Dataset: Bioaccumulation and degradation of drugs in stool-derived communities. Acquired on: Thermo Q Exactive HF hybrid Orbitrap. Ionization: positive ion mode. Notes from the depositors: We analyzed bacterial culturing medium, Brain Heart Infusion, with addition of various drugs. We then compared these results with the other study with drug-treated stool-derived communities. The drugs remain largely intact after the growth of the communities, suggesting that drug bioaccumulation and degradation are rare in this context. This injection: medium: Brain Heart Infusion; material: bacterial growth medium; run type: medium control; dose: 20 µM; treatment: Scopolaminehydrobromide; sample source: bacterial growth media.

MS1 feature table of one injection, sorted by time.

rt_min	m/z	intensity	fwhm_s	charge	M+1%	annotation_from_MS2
0.81	213.1387	8.4e6	6	1	16	C14H17N2+
0.81	110.0203	5.2e6	19	-	-
0.81	80.0251	4.8e6	2	-	-
0.82	165.1387	2.7e7	5	1	11	C10H17N2+
0.82	191.1544	8.9e6	5	1	14	C12H19N2+
0.83	293.1133	6.8e6	4	-	-
0.85	199.1230	1.1e7	6	1	13	C13H15N2+
0.85	157.0973	6.0e6	5	1	8	C7H13N2O2+
0.86	185.0922	7.1e6	5	1	9
0.86	74.0969	5.1e6	6	-	-
0.86	250.1164	7.5e6	5	1	11
0.88	298.0970	8.1e7	7	1	12	5'-methylthioadenosine, C11H15N5O3S [M+H]+
0.88	211.1078	1.1e7	6	1	10	C10H15N2O3+
0.89	228.1344	5.5e7	6	1	11	C10H18N3O3+
0.89	151.1230	2.9e7	7	1	9	C9H15N2+
0.90	124.0871	6.6e6	7	-	-	C6H10N3+
0.91	79.0217	9.0e7	5	-	-
0.91	243.1341	8.5e6	6	1	11	C11H19N2O4+
0.91	262.1187	5.6e6	7	-	-	C13H16N3O3+
0.91	213.1235	5.4e6	10	-	-	C10H17N2O3+
0.92	88.1125	5.2e6	4	-	-
0.93	185.1074	1.0e7	6	1	13	C12H13N2+
0.94	186.0762	5.8e6	6	1	10	C8H12NO4+
0.94	61.0402	5.0e6	2	-	-
0.96	61.0402	5.4e6	2	-	-
0.97	220.1181	6.3e7	4	1	10	pantothenic acid, C9H17NO5 [M+H]+
0.97	183.0917	5.5e6	4	-	-
0.97	79.0217	7.0e7	2	-	-
0.97	242.1001	6.9e6	4	1	10
0.99	118.0865	6.9e6	32	-	-
1.00	242.1500	6.9e7	9	1	9
1.00	199.1078	3.6e7	7	1	10	C9H15N2O3+
1.00	411.2605	2.0e7	9	1	21	C20H35N4O5+
1.00	264.1320	1.4e7	6	1	11
1.00	225.1235	1.3e7	9	-	-	C11H17N2O3+
1.01	132.1021	2.3e7	14	1	6	C6H14NO2+
1.01	175.1078	1.2e7	5	1	8
1.01	86.0969	6.6e6	7	-	-
1.01	255.0064	5.2e6	5	1	9
1.03	185.0922	1.2e7	7	1	9	C8H13N2O3+
1.03	330.2025	1.1e7	12	-	-	C15H28N3O5+
1.03	276.1344	6.7e6	8	1	18	C14H18N3O3+
1.05	124.0395	3.5e7	5	1	7	C6H6NO2+
1.05	88.1125	4.8e6	5	-	-
1.05	214.1187	1.3e7	6	1	10	C9H16N3O3+
1.05	427.2554	7.8e6	10	1	22	C20H35N4O6+
1.06	102.1281	1.1e7	19	-	-	C6H16N+
1.06	124.0871	7.3e6	2	-	-	C6H10N3+
1.08	227.1027	3.9e7	4	1	11
1.08	102.1281	1.0e7	3	-	-	C6H16N+
1.08	209.0922	8.0e6	9	1	11	C10H13N2O3+
1.09	140.0819	8.4e6	6	1	6	C6H10N3O+
1.09	246.0909	5.0e6	7	-	-	C9H16N3O3S+
1.11	150.0775	7.2e6	7	1	7
1.11	88.1125	5.0e6	2	-	-
1.12	124.0871	7.9e6	5	-	-
1.12	195.1493	5.2e6	9	-	-	C11H19N2O+
1.12	229.1184	4.8e6	6	1	13
1.13	178.1340	9.5e6	7	1	10	C10H16N3+
1.14	212.1031	6.1e7	7	-	-	C9H14N3O3+
1.14	171.0765	5.8e6	4	1	8
1.16	79.0218	4.4e7	2	-	-
1.16	170.0813	2.0e7	7	-	-	C8H12NO3+
1.16	226.1187	1.8e7	7	1	11	C10H16N3O3+
1.16	181.0972	7.5e6	9	1	10	C9H13N2O2+
1.16	184.1082	9.4e6	8	1	10	C8H14N3O2+
1.16	213.1063	6.1e6	7	-	-
1.17	195.0766	2.3e7	7	-	-	C9H11N2O3+
1.20	88.1125	6.2e6	7	1	6
1.20	245.0956	5.1e7	8	1	11	C10H17N2O3S+
1.20	298.1163	4.6e6	8	1	13	C14H17N3NaO3+
1.21	137.1074	3.5e7	7	1	8	C8H13N2+
1.21	149.1074	8.8e6	7	-	-	C9H13N2+
1.21	290.1534	4.9e6	8	1	16	C12H24N3O3S+
1.23	124.0871	1.0e7	7	-	-	C6H10N3+
1.23	88.1125	6.3e6	5	-	-
1.24	79.0217	4.3e7	3	-	-
1.24	228.1344	7.2e6	9	-	-	C10H18N3O3+
1.25	276.1344	3.7e7	8	1	15	C14H18N3O3+
1.25	259.1078	4.9e6	8	-	-
1.25	206.1024	1.1e7	8	1	9	C8H16NO5+
1.26	132.1020	1.2e7	4	-	-
1.27	86.0605	7.4e6	4	1	5	C4H8NO+
1.27	147.0765	6.9e6	4	1	6
1.29	76.0393	6.9e6	2	-	-
1.30	304.1543	1.3e9	12	1	18	C17H22NO4+
1.30	138.0914	5.2e6	12	-	-	C8H12NO+
1.31	76.0376	1.5e7	5	-	-
1.31	156.1020	1.0e7	11	1	8
1.32	74.0969	5.3e6	17	-	-
1.33	124.0871	1.1e7	4	-	-	C6H10N3+
1.33	102.1281	7.4e6	10	-	-	C6H16N+
1.35	132.1020	1.3e7	3	-	-
1.36	123.0919	3.3e7	7	1	7	C7H11N2+
1.36	124.0871	1.1e7	2	-	-
1.36	167.1180	6.9e6	8	-	-	C9H15N2O+
1.36	183.1129	4.8e6	24	-	-
1.38	109.0763	5.1e6	2	-	-	C6H9N2+
1.39	135.0918	8.3e6	7	1	10
1.39	118.0865	7.3e6	16	-	-
1.39	227.1027	2.2e7	5	1	12
1.39	76.0388	1.2e7	7	-	-
1.41	79.0217	2.5e7	2	-	-
1.42	304.1703	7.3e6	5	-	-
1.43	158.0813	1.9e7	8	1	7	C7H12NO3+
1.44	88.1125	5.5e6	3	-	-	C5H14N+
1.46	109.0763	1.3e7	6	-	-	C6H9N2+
1.46	212.1030	5.4e7	8	1	10	C9H14N3O3+
1.50	196.1697	1.9e7	118	-	-	C12H22NO+
1.50	74.0969	4.9e6	5	-	-
1.54	184.0639	3.0e7	7	1	5	C5H14NO4S+
1.55	245.0956	3.1e7	8	1	11	C10H17N2O3S+
1.55	88.1125	1.4e7	8	-	-	C5H14N+
1.56	79.0217	2.7e7	3	-	-
1.57	226.1187	1.3e7	7	1	10	C10H16N3O3+
1.57	124.0871	1.2e7	8	1	7	C6H10N3+
1.59	109.0763	1.9e7	9	1	7	C6H9N2+
1.59	163.1329	5.9e6	104	-	-
1.60	136.0618	2.5e8	2	1	5	C5H6N5+
1.62	328.1869	9.9e6	5	1	16	C15H26N3O5+
1.62	198.1854	8.1e6	101	-	-	C12H24NO+
1.63	136.0618	3.7e8	2	1	5
1.63	243.1341	5.6e7	6	1	14
1.63	378.1887	1.1e7	4	1	17
1.63	485.2610	9.6e6	4	1	21
1.63	137.0589	6.6e6	5	1	6
1.65	122.0966	2.5e7	6	1	9	C8H12N+
1.66	105.0702	3.1e7	5	1	8	C8H9+
1.66	194.1653	7.3e6	5	1	13
1.66	153.1023	7.1e6	7	-	-	C8H13N2O+
1.67	137.0459	7.1e7	1	-	-
1.67	219.0799	1.5e7	4	1	8	C8H15N2O3S+
1.68	186.0874	5.3e6	4	1	8	C7H12N3O3+
1.68	272.1004	1.2e7	3	1	10
1.68	88.1125	5.9e6	6	-	-
1.68	159.0278	4.7e6	3	1	6
1.69	124.0873	9.3e6	2	-	-
1.70	137.0458	1.9e8	3	1	5
1.70	124.0870	1.0e7	2	-	-	C6H10N3+
1.71	404.1427	3.2e7	3	1	17
1.71	164.0819	2.9e7	4	1	8	C8H10N3O+
1.71	206.1024	1.1e7	6	1	10	C8H16NO5+
1.71	74.0969	6.1e6	10	-	-
1.72	268.1041	5.0e8	4	1	11
1.72	250.1047	1.0e7	2	1	10
1.72	124.0871	1.0e7	8	-	-	C6H10N3+
1.72	200.1030	1.0e7	4	1	9	C8H14N3O3+
1.72	183.0765	6.2e6	4	-	-
1.72	67.0252	5.8e6	4	-	-
1.73	269.1015	5.2e6	4	-	-
1.74	115.0634	1.0e7	1	1	9
1.74	381.1631	4.9e6	4	1	21
1.75	223.1441	5.7e6	4	1	15	C12H19N2O2+
1.75	83.0608	5.2e6	5	-	-
1.75	60.0450	5.1e6	11	-	-
1.75	114.0664	1.3e9	4	1	0	C4H8N3O+
1.75	227.1251	2.7e8	4	1	9	C8H15N6O2+
1.75	115.0698	5.9e7	4	1	2
1.75	95.0607	1.6e7	3	1	7
1.75	228.1222	5.7e6	4	-	-
1.76	117.0853	7.4e6	3	-	-
1.77	129.1024	1.3e7	4	1	8	C6H13N2O+
1.77	84.0812	1.0e7	3	-	-	C5H10N+
1.77	99.0920	6.2e6	4	-	-	C5H11N2+
1.77	86.0969	1.0e7	5	1	8	C5H12N+
1.77	172.1194	6.3e6	4	1	8	C6H14N5O+
1.78	88.1125	8.2e6	8	-	-
1.79	102.1281	1.6e7	11	1	7	C6H16N+
1.79	84.0812	1.0e7	3	1	7	C5H10N+
1.80	104.1072	2.2e9	3	1	0	C5H14NO [M]+
1.80	214.0897	4.7e7	40	1	10
1.80	113.1638	1.6e7	4	1	6
1.80	167.0928	8.3e6	4	1	12	C7H11N4O+
1.81	167.1180	5.2e6	5	1	16
1.81	104.1072	2.5e9	4	1	0	C5H14NO [M]+
1.81	105.1106	1.4e8	4	1	2
1.82	188.1283	4.8e6	6	1	11
1.84	104.0885	1.2e7	2	1	8
1.85	139.0867	5.1e6	7	-	-	C7H11N2O+
1.86	409.2447	5.4e6	4	1	23	C20H33N4O5+
1.87	88.1125	9.7e6	3	1	6
1.87	140.0819	7.9e6	3	-	-
1.87	211.1191	7.0e6	2	1	8	C9H15N4O2+
1.88	194.1653	1.8e7	3	1	11	C11H20N3+
1.88	79.0217	1.5e7	21	-	-
1.88	124.0871	1.3e7	8	1	7	C6H10N3+
1.89	132.1020	1.2e7	26	-	-	C6H14NO2+
1.90	166.0725	1.6e7	3	1	6
1.90	277.1185	1.2e7	3	1	15
1.90	358.2702	1.0e7	3	1	19
1.90	314.1711	8.3e6	3	1	16	C14H24N3O5+
1.90	85.1326	8.2e6	1	-	-
1.90	602.2647	6.2e6	7	1	36	C29H40N5O7S+
1.90	340.1870	6.0e6	6	1	17
1.90	88.0761	5.1e6	2	1	5
1.91	154.0724	1.4e7	3	1	5	C5H7N5O [M+H]+
1.91	292.1293	1.1e7	3	1	16	C14H18N3O4+
1.91	156.1133	5.6e6	3	1	8	C7H14N3O+
1.92	229.1184	7.8e7	4	1	10	C10H17N2O4+
1.92	85.1326	4.0e7	3	1	2
1.92	279.1705	1.7e7	3	1	16
1.92	457.2297	1.4e7	3	1	20	C20H33N4O8+
1.92	273.1599	4.7e6	2	1	16	C16H21N2O2+
1.93	88.1125	5.2e6	10	-	-
1.94	174.1126	8.3e6	3	1	7	C8H16NO3+
1.94	121.0650	9.3e6	3	1	9	C8H9O+
1.95	316.1294	2.0e7	2	-	-
1.96	74.0718	2.4e7	1	1	3
1.97	183.1129	1.3e7	2	1	9
1.97	376.2234	1.3e7	6	1	21
1.97	209.1286	1.1e7	3	1	11	C11H17N2O2+
1.97	70.0656	6.3e6	1	-	-
1.97	112.0872	5.9e6	1	-	-
1.98	255.1705	1.6e7	3	1	13	C13H23N2O3+
1.98	194.1653	1.6e7	2	1	11	C11H20N3+
1.98	126.0664	5.5e6	2	1	7
1.98	90.0917	4.8e6	3	-	-
1.98	74.0718	3.3e7	2	1	2
1.98	344.2546	1.3e7	4	1	18
1.99	211.1442	7.6e6	4	1	13
2.00	130.0976	2.6e8	3	1	0	C5H12N3O+
2.00	251.1503	2.6e8	2	1	13
2.00	112.0872	2.8e7	2	1	7
2.00	70.0656	2.6e7	2	1	4
2.00	131.1010	1.4e7	3	-	-
2.00	289.1547	8.8e6	2	1	17	C16H21N2O3+
2.00	496.2770	4.0e7	3	1	24	C23H38N5O7+
2.00	127.1232	1.8e7	2	1	7
2.00	84.0812	6.6e6	3	-	-
2.00	746.4200	5.5e6	2	1	40
2.02	237.1234	4.9e6	2	1	13	C12H17N2O3+
2.02	308.1718	2.0e7	2	1	14
2.02	317.1345	9.2e6	7	1	14	C13H21N2O7+
2.03	245.1861	1.6e8	2	1	13	C12H25N2O3+
2.03	112.0508	4.8e7	2	1	5
2.03	74.0605	1.8e7	1	1	6
2.03	180.1496	6.7e6	3	1	12	C10H18N3+
2.03	356.2294	5.8e6	2	1	13
2.04	473.2764	3.8e7	3	1	26	C25H37N4O5+
2.04	342.2390	1.2e7	6	1	19	diprotin A, C17H31N3O4 [M+H]+
2.04	197.1286	5.5e6	3	1	11	C10H17N2O2+
2.05	74.0606	3.0e7	2	1	4
2.05	889.4824	1.3e7	5	1	54
2.05	265.1549	8.6e6	3	1	16
2.05	318.2178	7.7e6	2	1	18
2.06	285.1348	2.4e7	2	1	15
2.07	237.1347	7.4e6	2	1	12	C11H17N4O2+
2.08	308.1719	1.3e7	2	1	13
2.08	242.1136	7.2e6	2	1	10	C10H16N3O4+
2.09	269.1068	1.5e7	2	1	12	C11H17N4O2S+
2.09	261.0905	1.5e7	3	1	10	C10H17N2O4S+
2.09	330.2389	7.8e6	3	1	18
2.09	636.3395	4.8e6	3	1	42	C34H46N5O7+
2.09	279.1705	2.6e7	2	1	17
2.09	318.1814	5.5e6	2	1	20
2.10	505.3024	1.0e7	3	1	30
2.11	137.0459	7.4e6	3	1	5
2.11	263.1425	6.4e6	3	1	12	C11H23N2O3S+
2.11	241.1547	4.9e6	3	1	16	C12H21N2O3+
2.12	427.2917	2.6e7	3	1	20	C21H39N4O5+
2.12	661.4033	7.9e6	2	1	35	C32H53N8O7+
2.12	230.1135	5.4e6	3	-	-
2.12	235.1188	1.4e9	2	1	12
2.12	160.1333	1.9e7	3	1	8	C8H18NO2+
2.12	236.1163	1.7e7	2	-	-
2.12	469.2309	1.1e7	2	1	25	C22H29N8O4+
2.13	237.1346	2.6e7	2	1	13
2.13	328.2231	1.1e7	7	1	15
2.14	627.3502	2.8e7	4	1	39
2.14	270.1925	7.9e7	2	1	14	C12H24N5O2+
2.14	111.0443	2.3e7	2	1	6	C6H7O2+
2.14	357.2286	4.8e6	2	-	-	C20H29N4O2+
2.15	60.0562	1.6e7	2	-	-
2.15	116.0821	1.2e7	2	-	-	C4H10N3O+
2.16	146.1176	8.4e6	3	1	9	C7H16NO2+
2.17	491.2866	3.3e7	2	1	28
2.17	79.0217	8.2e6	5	1	3
2.17	725.3984	4.6e6	2	-	-
2.18	439.2916	1.7e7	5	1	25	C22H39N4O5+
2.18	231.1126	1.4e7	2	1	13
2.18	316.2231	5.4e6	3	1	13	C15H30N3O4+
2.19	242.1863	4.3e7	3	1	11	C12H24N3O2+
2.20	152.0567	1.2e8	2	1	5	C5H6N5O+
2.20	397.2084	5.6e7	3	1	20	C18H29N4O6+
2.20	79.0217	7.3e6	4	1	3
2.20	627.3723	7.1e6	2	1	34
2.20	382.2199	6.8e6	2	1	18
2.20	455.2618	4.7e6	2	1	19
2.21	304.1769	2.9e7	2	1	16
2.21	558.3290	1.8e7	3	1	33
2.21	288.1490	9.9e6	2	1	11
2.21	304.1660	5.4e6	2	1	13
2.22	231.1704	1.1e8	4	1	12	C11H23N2O3+
2.22	530.2980	4.4e7	2	1	30	C27H40N5O6+
2.22	265.1548	1.5e7	2	1	15	Valylphenylalanine, C14H20N2O3 [M+H]+
2.23	300.1555	9.9e6	3	1	15	C13H22N3O5+
2.23	212.1031	2.3e7	2	1	10	C9H14N3O3+
2.23	256.1769	2.1e7	2	1	11	C11H22N5O2+
2.23	301.1296	9.8e6	2	1	15	C15H17N4O3+
2.25	192.0867	5.5e7	2	1	7	C7H14NO5+
2.25	295.1653	5.0e6	2	1	17	C15H23N2O4+
2.25	217.0972	8.2e6	2	1	11
2.26	195.1129	1.0e7	2	1	12	C10H15N2O2+
2.26	393.2233	8.7e6	4	1	17	C17H33N2O8+
2.26	63.5406	8.6e6	2	-	-
2.26	279.1374	5.9e6	2	1	9	C11H23N2O4S+
2.27	254.1611	1.1e9	2	1	12
2.27	209.1034	1.0e8	2	1	10	C9H13N4O2+
2.27	255.1585	1.3e7	2	-	-
2.27	63.5396	1.3e7	2	-	-
2.27	276.1708	1.2e7	2	1	18	C15H22N3O2+
2.27	129.1023	9.1e6	1	1	16
2.27	328.2232	2.1e7	3	1	14
2.28	385.2447	9.9e7	2	1	18	C18H33N4O5+
2.28	366.1791	1.4e7	3	1	16
2.28	247.0594	9.7e6	2	-	-
2.29	120.0810	3.5e8	1	1	8	C8H10N+
2.29	205.0973	2.1e8	2	1	11
2.29	188.0707	9.5e7	2	1	11
2.29	423.2005	5.9e7	2	1	19
2.29	243.0531	2.1e7	2	1	9
2.29	166.0863	1.3e9	2	1	10	Phenylalanine, C9H11NO2 [M+H]+
2.29	103.0545	3.0e7	2	1	10
2.29	281.0090	1.4e7	2	1	15
2.29	461.1565	1.2e7	2	1	18
2.29	118.0653	1.1e7	2	1	10
2.29	131.0493	6.8e6	2	-	-	C9H7O+
2.29	149.0598	6.1e6	2	-	-
2.29	107.0494	5.5e6	2	-	-
2.29	167.0833	4.9e6	2	-	-
2.30	241.9981	7.3e7	2	1	12
2.30	293.1608	7.5e6	2	1	14
2.30	445.0329	6.9e6	2	1	22
2.31	228.1707	1.4e7	2	1	13	C11H22N3O2+
2.31	292.1170	1.1e7	2	1	10
2.31	325.9594	6.0e6	2	-	-
2.31	122.9247	1.3e7	2	-	-
2.32	208.0138	5.1e7	2	1	6
2.32	291.9751	6.4e6	2	-	-
2.32	132.1019	2.2e9	2	1	7
2.32	377.0642	4.6e6	2	-	-
2.33	86.0968	4.1e8	2	1	6
2.33	263.1390	8.6e6	2	1	22
2.34	133.1053	1.1e8	2	1	3
2.34	226.1550	1.2e8	2	1	12	C11H20N3O2+
2.35	320.1719	1.1e7	2	1	14	C15H22N5O3+
2.35	118.0865	7.6e6	4	-	-
2.36	229.1547	1.8e8	3	1	11
2.36	267.1106	1.5e7	3	1	9
2.36	340.1634	4.6e6	2	-	-	C14H27KN3O4+
2.37	195.0877	1.7e7	2	1	8	C8H11N4O2+
2.37	212.1030	6.5e6	2	-	-	C9H14N3O3+
2.37	302.2074	6.1e6	2	-	-
2.38	148.0968	1.5e7	2	-	-	C6H14NO3+
2.38	69.0704	9.9e6	2	-	-
2.38	132.1084	8.3e6	6	-	-
2.38	207.1418	7.2e6	2	-	-
2.38	132.0746	6.7e6	2	-	-
2.38	322.1762	5.0e6	2	1	22
2.38	86.0968	3.1e8	2	-	-
2.38	284.0990	1.8e7	2	1	10	C10H14N5O5+
2.38	322.0548	1.6e7	2	-	-	C10H13KN5O5+
2.38	152.0568	6.3e6	2	-	-
2.38	343.2341	5.4e6	2	-	-
2.38	313.1276	5.0e6	1	-	-
2.39	156.0422	4.2e7	3	1	5
2.40	273.1212	2.8e7	2	1	10
2.40	176.1394	9.3e6	3	1	12
2.40	117.7278	6.8e6	2	-	-
2.40	118.0864	5.1e9	2	1	5
2.40	235.1653	3.3e8	2	1	10
2.40	352.2442	9.5e6	2	-	-
2.41	119.0898	2.8e8	2	1	2
2.41	345.2245	2.2e7	2	-	-
2.42	115.0869	6.7e7	2	1	5	C5H11N2O+
2.42	228.1456	2.1e7	3	-	-
2.42	693.4295	5.9e6	3	1	45
2.42	288.1918	3.5e7	2	1	13
2.43	576.3507	5.3e7	2	1	32	C28H46N7O6+
2.43	217.1548	3.4e7	2	1	11
2.43	730.3596	2.9e7	2	1	44	C35H52N7O8S+
2.43	562.2907	1.4e7	2	1	23	C24H44N5O8S+
2.43	635.3400	5.7e6	2	1	33
2.43	208.1810	4.8e6	2	-	-	C12H22N3+
2.44	838.4460	1.4e7	2	1	45
2.44	150.0584	5.3e8	2	1	5	Methionine, C5H11NO2S [M+H]+
2.44	133.0319	8.9e7	2	1	5	C5H9O2S+
2.44	104.0532	2.5e7	2	1	5	C4H10NS+
2.44	158.1087	1.3e7	2	1	5
2.44	239.1140	7.2e6	2	-	-	C10H15N4O3+
2.44	385.2447	5.6e6	3	-	-	C18H33N4O5+
2.44	213.1234	5.3e6	3	1	15	C10H17N2O3+
2.44	279.1341	4.8e6	4	-	-
2.45	237.1234	1.3e7	2	1	12	C12H17N2O3+
2.46	758.4086	2.0e7	3	1	44	C37H56N7O10+
2.46	619.2909	5.4e6	3	1	34	C29H43N6O7S+
2.46	267.1340	4.6e6	3	1	14	H-Thr-Phe-OH, C13H18N2O4 [M+H]+
2.46	652.4032	1.1e8	2	1	36
2.46	138.0550	3.3e7	2	1	7	C7H8NO2+
2.46	690.3591	9.1e6	2	1	36
